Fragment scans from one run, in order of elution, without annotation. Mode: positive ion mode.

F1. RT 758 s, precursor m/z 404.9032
200.951 (999), 201.957 (260), 225.050 (265), 226.947 (250), 232.215 (170), 243.087 (160), 243.194 (160), 248.156 (165), 262.917 (160), 266.996 (165), 285.149 (165), 292.949 (215), 311.040 (265), 370.265 (230)

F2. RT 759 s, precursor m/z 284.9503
197.010 (850), 199.047 (850), 199.108 (638), 199.952 (574), 211.112 (553), 216.944 (595), 222.960 (638), 231.020 (616), 241.964 (680), 242.922 (659), 244.899 (744), 251.185 (999), 269.174 (978), 283.118 (574)

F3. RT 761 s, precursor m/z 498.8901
198.957 (29), 225.054 (176), 226.047 (36), 226.952 (999), 227.967 (29), 243.231 (25), 285.149 (26), 288.920 (31), 292.913 (35), 293.044 (31), 294.939 (66), 361.027 (67), 362.923 (104), 363.031 (49)

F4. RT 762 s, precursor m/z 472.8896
200.949 (999), 200.973 (437), 225.043 (125), 225.055 (173), 226.953 (759), 226.997 (95), 227.890 (164), 270.981 (147), 288.919 (122), 294.922 (175), 336.925 (359), 376.912 (97), 414.264 (114), 470.339 (181)

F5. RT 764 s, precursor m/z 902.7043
226.952 (999), 226.967 (164), 263.248 (99), 288.925 (76), 362.921 (94), 430.913 (82), 599.502 (605), 600.505 (290), 601.530 (141), 621.487 (619), 621.541 (83), 622.490 (397), 623.501 (82), 899.774 (77)

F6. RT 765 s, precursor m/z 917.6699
198.954 (201), 216.923 (113), 226.950 (999), 266.969 (56), 288.921 (106), 294.940 (186), 362.924 (113), 420.887 (54), 430.902 (76), 430.919 (103), 488.886 (84), 642.812 (58), 784.943 (58), 915.356 (80)

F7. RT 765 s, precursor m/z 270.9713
203.882 (203), 217.147 (164), 219.216 (258), 223.065 (203), 223.129 (203), 225.054 (999), 225.075 (211), 225.086 (226), 226.054 (219), 226.077 (187), 228.049 (195), 255.086 (265), 255.176 (265), 269.129 (180)

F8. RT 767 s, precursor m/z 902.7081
226.951 (332), 263.237 (89), 303.232 (110), 599.471 (77), 599.510 (721), 600.481 (87), 600.513 (237), 601.509 (138), 602.512 (90), 621.486 (999), 622.483 (334), 623.492 (119), 623.512 (69), 899.771 (72)

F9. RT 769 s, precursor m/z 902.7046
226.953 (166), 263.235 (151), 303.228 (107), 599.502 (694), 600.506 (372), 601.508 (239), 602.514 (83), 621.485 (999), 621.555 (63), 622.493 (458), 622.555 (56), 623.489 (97), 899.787 (99), 900.777 (57)

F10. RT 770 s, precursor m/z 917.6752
226.951 (999), 238.904 (66), 289.921 (59), 362.929 (121), 430.918 (74), 430.923 (98), 485.795 (57), 619.007 (53), 648.918 (50), 781.180 (54), 800.857 (54), 915.722 (50)

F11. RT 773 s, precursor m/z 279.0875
199.997 (166), 201.046 (984), 203.000 (216), 203.079 (166), 203.090 (141), 219.059 (999), 219.080 (171), 220.030 (151), 220.068 (271), 225.040 (136), 225.054 (146), 227.754 (146), 236.033 (130), 236.172 (136)

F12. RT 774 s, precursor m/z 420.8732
198.028 (166), 216.922 (999), 216.945 (297), 218.921 (307), 225.055 (406), 226.950 (515), 226.974 (182), 239.148 (343), 277.927 (182), 309.163 (193), 321.885 (161), 324.967 (229), 338.003 (182), 355.015 (270)
